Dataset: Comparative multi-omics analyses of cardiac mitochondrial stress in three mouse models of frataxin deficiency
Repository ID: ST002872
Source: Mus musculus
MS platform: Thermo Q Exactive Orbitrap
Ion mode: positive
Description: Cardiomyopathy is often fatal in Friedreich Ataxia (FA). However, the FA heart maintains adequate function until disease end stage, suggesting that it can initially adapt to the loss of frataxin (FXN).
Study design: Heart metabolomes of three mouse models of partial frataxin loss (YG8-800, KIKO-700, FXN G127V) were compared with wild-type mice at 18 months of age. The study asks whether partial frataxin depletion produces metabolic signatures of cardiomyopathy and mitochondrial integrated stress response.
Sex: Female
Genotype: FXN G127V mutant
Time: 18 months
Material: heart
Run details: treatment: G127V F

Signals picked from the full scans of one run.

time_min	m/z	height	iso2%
9.31	373.322	2.5e4	-
9.33	109.076	2.2e5	-
9.33	147.077	9.2e4	-
9.33	188.103	6.8e4	-
9.33	166.098	5.0e4	-
9.33	89.115	3.9e4	-
9.33	277.089	3.6e4	-
9.33	114.062	3.0e4	-
9.33	159.077	2.6e4	-
9.33	191.082	2.6e4	-
9.35	192.087	5.1e4	-
9.35	146.019	4.8e4	-
9.35	108.081	3.1e4	-
9.35	75.055	2.9e4	-
9.35	269.107	2.8e4	-
9.35	200.997	2.6e4	-
9.37	298.046	8.2e4	-
9.37	203.015	8.0e4	-
9.37	282.068	7.1e4	-
9.37	207.081	6.6e4	-
9.37	277.137	5.4e4	-
9.37	279.001	4.5e4	-
9.37	297.007	4.2e4	-
9.39	255.155	1.3e5	-
9.39	188.092	9.4e4	-
9.39	205.068	5.5e4	-
9.39	297.991	4.1e4	-
9.39	294.228	3.7e4	-
9.39	114.071	3.5e4	-
9.39	281.055	3.2e4	-
9.41	239.019	6.9e4	-
9.41	112.087	4.7e4	-
9.41	208.025	2.6e4	-
9.41	156.066	2.6e4	-
9.41	175.144	2.6e4	-
9.44	258.110	1.5e5	-
9.44	174.113	1.0e5	-
9.44	127.050	8.0e4	-
9.44	379.994	3.3e4	-
9.44	338.968	2.7e4	-
9.46	122.078	1.2e5	-
9.46	117.066	8.0e4	-
9.46	281.030	7.0e4	-
9.46	150.113	4.8e4	-
9.46	164.136	4.5e4	-
9.46	170.048	4.2e4	-
9.46	134.118	3.8e4	-
9.46	96.064	2.5e4	-
9.48	204.123	3.3e5	-
9.48	176.139	1.4e5	-
9.48	133.105	3.8e4	-
9.48	322.006	2.8e4	-
9.48	231.098	2.7e4	-
9.48	202.056	2.5e4	-
9.48	265.077	2.5e4	-
9.50	385.129	1.3e5	-
9.50	203.139	7.0e4	-
9.50	306.116	6.2e4	-
9.50	179.995	5.0e4	-
9.50	254.997	3.4e4	-
9.50	344.985	3.2e4	-
9.50	304.008	3.0e4	-
9.50	193.002	2.5e4	-
9.50	198.011	2.5e4	-
9.52	206.028	1.7e5	-
9.52	262.982	1.6e5	-
9.52	247.004	1.3e5	-
9.52	245.075	7.7e4	-
9.52	107.070	3.2e4	-
9.52	170.081	2.9e4	-
9.52	223.092	2.8e4	-
9.52	223.042	2.7e4	-
9.52	153.077	2.6e4	-
9.55	128.954	1.6e5	-
9.55	209.052	2.9e4	-
9.55	177.087	2.8e4	-
9.57	126.022	7.3e4	-
9.57	162.076	6.6e4	-
9.57	288.192	6.4e4	-
9.57	206.102	5.9e4	-
9.57	198.043	4.5e4	-
9.57	223.009	3.6e4	-
9.57	210.076	2.5e4	-
9.59	204.109	2.1e5	-
9.59	183.044	2.0e5	-
9.59	174.088	9.1e4	-
9.59	100.039	4.3e4	-
9.59	227.007	3.5e4	-
9.61	166.053	2.3e5	-
9.61	276.144	1.3e5	-
9.61	188.035	4.0e4	-
9.61	276.033	2.5e4	-
9.63	197.059	3.5e5	-
9.63	219.041	8.4e4	-
9.63	247.140	4.6e4	-
9.63	241.023	4.5e4	-
9.63	134.071	4.3e4	-
9.63	199.072	3.9e4	-
9.63	114.062	3.2e4	-
9.63	148.994	3.0e4	-
9.65	124.087	3.2e5	-
9.65	131.118	2.1e5	-
9.65	107.090	7.6e4	-
9.65	344.134	5.2e4	-
9.65	250.051	3.7e4	-
9.65	263.073	3.2e4	-
9.65	76.076	3.2e4	-
9.65	830.128	2.9e4	-
9.65	416.374	2.9e4	-
9.65	146.093	2.6e4	-
9.68	254.081	1.6e5	-
9.68	168.077	1.4e5	-
9.68	290.160	6.5e4	-
9.68	808.148	6.4e4	-
9.68	264.133	4.8e4	-
9.68	276.063	4.4e4	-
9.68	302.091	3.3e4	-
9.68	301.021	3.2e4	-
9.68	273.108	3.0e4	-
9.70	786.166	2.9e5	8
9.70	210.097	2.2e5	-
9.70	234.077	2.0e5	-
9.70	148.097	1.3e5	-
9.70	275.085	1.2e5	-
9.70	198.089	7.7e4	-
9.70	252.108	4.5e4	-
9.70	171.077	4.3e4	-
9.70	80.948	3.3e4	-
9.70	282.087	3.2e4	-
9.70	238.987	2.6e4	-
9.72	263.061	1.6e5	-
9.72	279.039	1.1e5	-
9.72	285.043	4.4e4	-
9.72	193.144	3.9e4	-
9.72	369.225	3.8e4	-
9.72	234.097	3.4e4	-
9.74	276.192	2.7e5	-
9.74	320.066	9.9e4	-
9.74	136.022	6.7e4	-
9.74	172.170	4.8e4	-
9.74	186.034	4.6e4	-
9.74	205.119	3.7e4	-
9.74	144.138	3.5e4	-
9.74	170.097	2.8e4	-
9.74	211.097	2.7e4	-
9.76	277.076	8.6e4	-
9.76	151.087	8.1e4	-
9.76	356.079	5.9e4	-
9.76	610.185	5.1e4	-
9.76	239.139	5.0e4	-
9.76	164.144	4.6e4	-
9.76	164.082	4.4e4	-
9.76	832.241	4.1e4	-
9.76	113.035	3.9e4	-
9.76	198.113	3.7e4	-
9.78	307.110	2.0e5	-
9.78	411.162	1.4e5	-
9.78	350.102	1.3e5	-
9.78	307.098	1.1e5	-
9.78	230.140	1.0e5	-
9.78	296.066	6.9e4	-
9.78	186.185	5.9e4	-
9.78	373.322	5.1e4	-
9.78	111.092	4.4e4	-
9.78	259.191	4.2e4	-
9.80	542.232	2.1e5	-
9.80	432.163	1.8e5	-
9.80	361.114	1.3e5	-
9.80	127.087	8.8e4	-
9.80	342.120	8.4e4	-
9.80	161.071	7.4e4	-
9.82	547.253	2.4e5	-
9.82	139.123	1.3e5	-
9.82	153.066	1.1e5	-
9.82	114.055	1.1e5	-
9.82	285.116	1.1e5	-
9.82	164.071	8.5e4	-
9.82	158.081	7.6e4	-
9.82	212.034	7.1e4	-
9.82	227.061	6.4e4	-
9.82	150.092	6.1e4	-
9.84	241.130	2.1e5	-
9.84	563.232	1.9e5	-
9.84	544.260	1.4e5	-
9.84	675.328	1.2e5	-
9.84	679.338	1.0e5	-
9.84	825.373	8.5e4	-
9.84	799.417	8.4e4	-
9.84	684.203	7.9e4	-
9.84	354.285	7.1e4	-
9.84	259.107	5.3e4	-
9.86	72.055	2.7e5	-
9.86	651.319	2.1e5	-
9.86	520.250	2.1e5	-
9.86	214.067	1.8e5	-
9.86	91.058	1.2e5	-
9.86	806.898	1.1e5	-
9.86	667.341	1.1e5	-
9.86	241.227	9.5e4	-
9.86	171.138	9.5e4	-
9.86	758.221	9.4e4	-
9.86	929.483	9.1e4	-
9.89	87.079	2.8e5	-
9.89	984.029	2.2e5	-
9.89	416.185	1.6e5	-
9.89	213.160	8.8e4	-
9.89	740.863	8.2e4	-
9.91	115.050	3.4e5	-
9.91	852.960	2.9e5	-
9.91	184.073	1.2e5	-
9.91	80.050	1.1e5	-
9.91	995.019	4.2e4	-
9.93	170.033	2.6e5	-
9.93	863.950	2.0e5	-
9.93	230.045	1.8e5	-
9.93	719.180	1.5e5	-
9.93	237.083	1.3e5	-
9.93	149.071	1.3e5	-
9.93	263.124	1.2e5	-
9.93	609.794	1.1e5	-
9.93	301.093	6.0e4	-
9.95	589.113	1.7e5	-
9.97	787.926	2.2e5	-
9.97	155.062	1.9e5	-
9.97	578.416	1.8e5	-
9.97	985.031	1.4e5	-
9.97	721.890	6.6e4	-
9.99	87.079	3.5e5	-
9.99	918.995	2.0e5	-
9.99	864.449	1.4e5	-
9.99	87.055	1.1e5	-
9.99	806.397	7.3e4	-
9.99	72.927	2.8e4	-
10.01	97.040	2.4e5	-
10.01	114.062	2.0e5	-
10.01	732.878	1.7e5	-
10.01	245.136	1.3e5	-
10.01	733.378	5.5e4	-
10.03	132.446	2.2e5	-
10.03	929.984	1.2e5	-
10.05	72.055	2.4e5	-
10.05	184.090	2.3e5	-
10.07	547.268	2.8e5	-
10.07	114.062	2.2e5	-
10.07	376.176	2.2e5	-
10.07	798.414	1.9e5	-
10.07	201.117	1.3e5	-
10.07	129.102	1.2e5	-
10.07	231.094	6.4e4	-
10.07	250.159	3.6e4	-
10.07	259.191	3.6e4	-
10.09	810.407	1.6e5	-
10.09	127.032	1.3e5	-
10.09	623.304	9.6e4	-
10.11	754.375	2.6e5	-
10.11	132.109	2.6e5	-
10.11	127.062	7.7e4	-
10.13	190.130	3.0e5	-
10.13	177.075	1.7e5	-
10.13	645.286	1.3e5	-
10.13	548.256	1.2e5	-
10.13	420.152	9.6e4	-
10.13	390.141	9.1e4	-
10.13	184.045	7.2e4	-
10.15	126.055	2.2e5	-
10.15	102.066	1.6e5	-
10.15	272.018	7.5e4	-
10.15	492.235	6.9e4	-
10.15	274.013	3.1e4	-
10.17	383.147	2.8e5	-
10.17	170.033	2.1e5	-
10.17	307.110	1.1e5	-
10.17	438.180	9.6e4	-
10.17	251.186	8.5e4	-
10.17	166.055	7.9e4	-
10.17	456.163	7.6e4	-
10.17	300.098	6.4e4	-
10.17	163.050	5.5e4	-
10.17	514.218	4.9e4	-
10.19	287.146	1.6e5	-
10.19	176.041	1.6e5	-
10.19	180.087	1.2e5	-
10.19	132.110	1.0e5	-
10.19	142.123	9.2e4	-
10.19	238.067	7.4e4	-
10.19	325.154	7.1e4	-
10.19	344.168	6.2e4	-
10.19	155.093	5.4e4	-
10.21	164.030	9.1e4	-
10.21	309.069	8.9e4	-
10.21	100.051	8.6e4	-
10.21	259.140	8.2e4	-
10.21	481.166	7.6e4	-
10.21	241.228	6.9e4	-
10.21	91.052	6.8e4	-
10.21	258.076	6.7e4	-
10.21	185.022	6.1e4	-
10.21	244.061	5.9e4	-
10.21	226.048	3.0e4	-
10.23	104.107	2.9e5	-
10.23	105.042	2.7e5	-
10.23	114.063	2.1e5	-
10.23	200.041	1.7e5	-
10.23	90.058	1.2e5	-
10.23	213.072	1.2e5	-
10.23	203.223	1.2e5	-
10.23	90.052	1.1e5	-
10.23	164.067	1.1e5	-
10.23	90.053	1.1e5	-
10.23	183.062	1.1e5	-
10.23	154.005	1.0e5	-
10.23	229.050	8.6e4	-
10.23	152.082	8.1e4	-
10.23	235.054	7.3e4	-
10.23	165.114	6.3e4	-
10.23	177.124	6.3e4	-
10.23	98.984	5.2e4	-
10.23	210.055	4.9e4	-
10.23	251.032	4.8e4	-
10.23	220.118	4.4e4	-
10.23	160.076	2.6e4	-
10.25	112.051	3.0e5	-
10.25	291.022	2.6e5	-
10.25	140.011	2.0e5	-
10.25	234.077	1.8e5	-
10.25	275.085	1.7e5	-
10.25	139.018	1.6e5	-
10.25	130.087	1.0e5	-
10.25	230.027	9.7e4	-
10.25	173.021	8.9e4	-
10.25	268.052	8.0e4	-
10.25	348.070	6.3e4	-
10.25	162.055	6.1e4	-
10.25	239.139	6.0e4	-
10.25	193.144	5.7e4	-
10.25	86.071	5.5e4	-
10.25	153.077	5.4e4	-
10.25	132.098	4.6e4	-
10.25	234.055	4.6e4	-
10.27	169.986	3.3e5	-
10.27	110.071	3.0e5	-
10.27	157.074	1.6e5	-
10.27	127.087	8.3e4	-
10.27	252.144	7.7e4	-
10.27	227.223	7.1e4	-
10.27	356.078	7.1e4	-
10.27	248.170	6.8e4	-
10.27	222.005	6.5e4	-
10.27	117.066	5.8e4	-
10.27	145.098	5.4e4	-
10.27	365.203	5.0e4	-
10.27	337.100	4.9e4	-
10.27	142.086	4.8e4	-
10.27	186.034	4.5e4	-
10.27	150.058	3.9e4	-
10.27	191.082	3.2e4	-
10.29	204.123	2.6e5	-
10.29	162.076	2.4e5	-
10.29	246.181	1.9e5	-
10.29	200.023	1.8e5	-
10.29	158.165	1.6e5	-
10.29	227.125	1.1e5	-
10.29	185.056	9.5e4	-
10.29	153.033	7.8e4	-
10.29	112.087	7.4e4	-
10.29	245.125	7.1e4	-
10.29	164.071	6.9e4	-
10.29	229.118	6.8e4	-
10.29	124.024	6.5e4	-
10.29	215.158	6.3e4	-
10.29	92.017	6.2e4	-
10.29	111.092	6.1e4	-
10.29	152.057	5.4e4	-
10.29	256.129	5.0e4	-
10.29	172.170	4.7e4	-
10.29	188.092	4.6e4	-
10.29	129.139	4.5e4	-
10.29	140.034	4.4e4	-
10.29	184.073	4.3e4	-
10.29	178.123	4.3e4	-
10.29	150.091	4.0e4	-
10.29	120.081	4.0e4	-
10.29	157.097	3.8e4	-
10.29	198.113	3.6e4	-
10.31	235.042	2.7e5	-
10.31	413.998	2.5e5	-
10.31	485.072	2.3e5	-
10.31	465.100	2.0e5	-
10.31	395.025	1.7e5	-
10.31	108.011	1.5e5	-
10.31	189.123	1.2e5	-
10.31	273.018	9.0e4	-
10.31	164.092	8.9e4	-
10.31	143.082	7.3e4	-
10.31	249.111	7.2e4	-
10.31	156.138	5.7e4	-
10.31	161.092	5.7e4	-
10.31	507.122	5.5e4	-
10.31	182.081	5.4e4	-
10.31	165.066	5.0e4	-
